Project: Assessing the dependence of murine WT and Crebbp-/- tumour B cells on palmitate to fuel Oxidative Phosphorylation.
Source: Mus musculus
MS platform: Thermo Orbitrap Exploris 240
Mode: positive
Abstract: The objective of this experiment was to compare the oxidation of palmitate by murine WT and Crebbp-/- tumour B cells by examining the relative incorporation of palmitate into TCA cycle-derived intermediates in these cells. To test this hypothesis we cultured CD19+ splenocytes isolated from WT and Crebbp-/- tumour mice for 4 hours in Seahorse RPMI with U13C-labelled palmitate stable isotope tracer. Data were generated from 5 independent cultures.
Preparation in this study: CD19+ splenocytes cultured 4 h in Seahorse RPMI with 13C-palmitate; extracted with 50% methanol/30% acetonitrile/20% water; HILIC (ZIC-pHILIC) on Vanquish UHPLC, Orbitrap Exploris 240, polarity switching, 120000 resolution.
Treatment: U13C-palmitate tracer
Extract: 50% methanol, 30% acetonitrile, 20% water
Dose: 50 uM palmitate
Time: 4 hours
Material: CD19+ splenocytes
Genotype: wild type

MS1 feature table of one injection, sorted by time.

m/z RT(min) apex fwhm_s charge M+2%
316.285 8.90 5.4e4 30 - -
241.049 8.91 2.1e5 8 - -
261.121 8.91 1.0e5 33 - -
162.929 8.91 9.5e4 23 - -
104.072 8.93 1.1e5 12 - -
92.071 8.93 9.6e4 38 - -
465.984 8.93 7.6e4 8 - -
527.996 8.93 6.4e4 7 - -
677.072 8.93 6.1e4 7 - -
263.031 8.93 5.6e4 7 - -
493.983 8.93 5.3e4 5 - -
450.019 8.94 6.7e5 8 1 -
472.001 8.94 1.8e5 8 - -
506.014 8.94 1.5e5 8 - -
661.107 8.94 1.1e5 8 - -
433.054 8.94 8.7e4 12 - -
507.010 8.94 8.4e4 7 - -
640.128 8.94 8.1e4 8 - -
549.978 8.94 4.8e4 5 - -
226.107 8.94 4.8e4 38 - -
98.071 8.96 9.3e5 4 - -
103.087 8.96 4.3e5 4 - -
85.076 8.96 3.1e5 5 - -
124.087 8.96 1.3e5 5 - -
101.071 8.96 7.5e4 5 - -
855.066 8.96 5.8e4 5 - -
236.081 8.96 5.0e4 37 - -
207.972 8.99 7.4e4 5 - -
219.966 8.99 7.1e4 7 - -
607.003 8.99 6.9e4 6 - -
397.078 8.99 6.4e4 6 - -
357.123 8.99 5.4e4 14 - -
95.061 9.01 9.7e5 8 - -
185.990 9.01 2.5e5 8 - -
375.096 9.01 2.5e5 9 1 -
591.038 9.01 1.5e5 7 - -
241.986 9.01 1.2e5 7 - -
391.061 9.01 8.5e4 7 - -
260.992 9.01 6.0e4 7 - -
611.012 9.01 5.8e4 7 - -
241.948 9.01 4.7e4 5 - -
182.190 9.01 4.7e4 56 - -
212.090 9.02 4.6e5 12 - -
569.056 9.02 4.3e5 10 1 -
364.994 9.02 1.3e5 7 - -
732.058 9.02 7.0e4 6 - -
532.081 9.02 5.8e4 5 - -
780.144 9.02 5.4e4 7 - -
331.002 9.02 4.8e4 64 - -
710.075 9.04 2.5e5 7 - -
342.974 9.04 1.4e5 6 - -
483.994 9.04 8.1e4 6 - -
262.026 9.04 6.3e4 7 - -
383.204 9.04 5.1e4 16 - -
609.048 9.04 5.1e4 4 - -
205.022 9.04 4.7e4 7 - -
212.102 9.05 4.0e5 21 - -
220.004 9.05 3.8e5 7 - -
494.133 9.05 3.3e5 7 1 -
466.021 9.05 3.0e5 6 - -
221.000 9.05 2.6e5 8 - -
327.009 9.05 2.4e5 8 - -
462.012 9.05 2.4e5 6 - -
706.103 9.05 2.2e5 5 - -
320.993 9.05 1.9e5 7 - -
587.066 9.05 1.7e5 5 - -
516.115 9.05 1.6e5 7 - -
603.031 9.05 1.2e5 4 - -
468.028 9.05 9.1e4 6 - -
461.139 9.05 9.1e4 7 - -
851.094 9.05 8.7e4 6 - -
362.019 9.05 7.8e4 5 - -
564.202 9.05 6.7e4 5 - -
212.137 9.05 5.6e4 20 - -
776.172 9.05 4.9e4 4 - -
305.027 9.07 8.6e5 7 1 -
565.084 9.07 5.6e5 5 1 -
446.047 9.07 5.2e5 6 - -
343.012 9.07 3.9e5 7 - -
635.153 9.07 2.1e5 6 - -
431.092 9.07 1.4e5 7 - -
607.040 9.07 1.3e5 5 - -
488.003 9.07 1.1e5 8 - -
347.229 9.07 8.6e4 5 - -
425.179 9.07 8.5e4 7 - -
212.139 9.07 8.4e4 9 - -
730.049 9.07 7.1e4 4 - -
589.029 9.07 7.0e4 6 - -
144.031 9.07 5.6e4 8 - -
207.107 9.07 5.5e4 12 - -
294.134 9.07 4.8e4 213 - -
164.008 9.08 7.8e5 10 - -
212.088 9.08 3.9e5 20 - -
559.158 9.08 3.2e5 7 1 -
143.030 9.08 1.5e5 8 - -
418.969 9.08 8.4e4 5 - -
212.083 9.08 6.3e4 21 - -
262.144 9.08 5.6e4 14 - -
179.982 9.08 5.1e4 7 - -
216.123 9.08 5.0e4 28 - -
380.174 9.08 5.0e4 12 - -
637.136 9.08 4.9e4 9 - -
97.040 9.08 4.8e4 46 - -
422.979 9.10 2.7e5 4 - -
545.988 9.10 1.5e5 6 - -
283.967 9.10 9.1e4 4 - -
149.023 9.10 5.4e4 15 - -
329.280 9.10 4.9e4 35 - -
310.098 9.10 4.8e4 6 - -
639.125 9.11 4.4e5 5 - -
299.970 9.11 2.4e5 4 - -
401.918 9.11 1.3e5 3 - -
247.094 9.11 7.4e4 15 - -
685.204 9.11 5.2e4 89 - -
379.937 9.13 3.4e5 5 - -
502.945 9.13 2.6e5 4 - -
473.904 9.13 1.3e5 4 - -
557.880 9.13 1.0e5 4 - -
600.922 9.13 9.4e4 4 - -
261.985 9.13 8.7e4 4 - -
669.859 9.13 8.5e4 3 - -
457.939 9.13 6.4e4 3 - -
524.927 9.13 6.2e4 4 - -
579.862 9.13 6.1e4 3 - -
457.927 9.13 5.5e4 4 - -
459.903 9.14 9.1e5 6 - -
481.885 9.14 2.4e5 5 - -
599.836 9.14 1.2e5 6 - -
443.943 9.14 9.4e4 5 - -
337.980 9.14 8.2e4 6 - -
697.813 9.14 5.7e4 5 - -
240.003 9.14 5.6e4 6 - -
655.857 9.14 5.1e4 5 - -
294.938 9.19 1.3e5 10 - -
605.895 9.19 1.1e5 13 - -
588.869 9.19 9.1e4 12 - -
703.873 9.19 7.2e4 11 - -
399.904 9.19 5.2e4 14 - -
98.984 9.21 2.4e5 9 - -
490.892 9.21 9.9e4 15 - -
418.865 9.21 9.7e4 15 - -
213.988 9.21 5.3e4 14 - -
686.846 9.21 5.1e4 12 - -
196.961 9.22 2.9e5 12 - -
400.901 9.22 2.2e5 14 - -
392.915 9.22 1.7e5 11 - -
116.011 9.22 1.7e5 13 - -
507.918 9.22 1.7e5 11 - -
311.965 9.22 1.1e5 15 - -
476.827 9.22 7.2e4 32 - -
620.800 9.22 5.8e4 13 - -
636.760 9.22 5.3e4 14 - -
801.849 9.22 5.1e4 13 - -
433.887 9.24 8.8e5 19 - -
409.942 9.24 1.1e5 13 - -
573.820 9.25 1.6e5 23 - -
653.787 9.25 1.5e5 12 - -
658.742 9.25 1.0e5 18 - -
100.074 9.25 5.5e4 25 - -
514.838 9.27 2.8e5 21 - -
556.794 9.27 1.3e5 23 - -
438.843 9.30 8.8e5 27 - -
531.864 9.30 2.0e5 25 - -
218.943 9.30 9.4e4 24 - -
336.894 9.31 6.6e5 31 1 -
654.771 9.31 2.2e5 29 - -
727.819 9.31 5.6e4 23 - -
650.761 9.31 5.3e4 20 - -
493.854 9.33 5.9e4 29 - -
353.921 9.35 2.2e5 33 - -
627.949 9.35 1.3e5 27 - -
612.814 9.35 7.4e4 23 - -
629.841 9.36 1.3e5 24 - -
120.966 9.36 6.8e4 34 - -
710.791 9.36 5.0e4 21 - -
447.068 9.38 3.4e5 7 1 -
626.816 9.38 1.1e5 32 - -
414.897 9.38 1.0e5 26 - -
454.817 9.38 7.1e4 21 - -
324.059 9.39 1.0e5 19 - -
631.150 9.39 9.1e4 8 1 29
671.797 9.39 5.1e4 22 - -
212.099 9.41 4.6e5 6 - -
89.071 9.41 5.1e4 288 - -
95.061 9.42 7.1e5 8 - -
439.842 9.42 4.9e4 29 - -
74.096 9.44 2.7e5 19 - -
414.884 9.44 1.7e5 41 - -
676.753 9.44 1.0e5 26 - -
430.862 9.45 4.8e5 43 - -
540.834 9.45 9.8e4 31 - -
634.797 9.45 6.5e4 26 - -
558.802 9.45 5.4e4 22 - -
301.147 9.45 5.2e4 36 - -
668.772 9.45 5.0e4 29 - -
194.085 9.47 5.4e5 21 - -
460.825 9.47 1.8e5 22 - -
536.819 9.47 9.8e4 24 - -
528.839 9.48 2.7e5 35 - -
578.776 9.48 1.2e5 29 - -
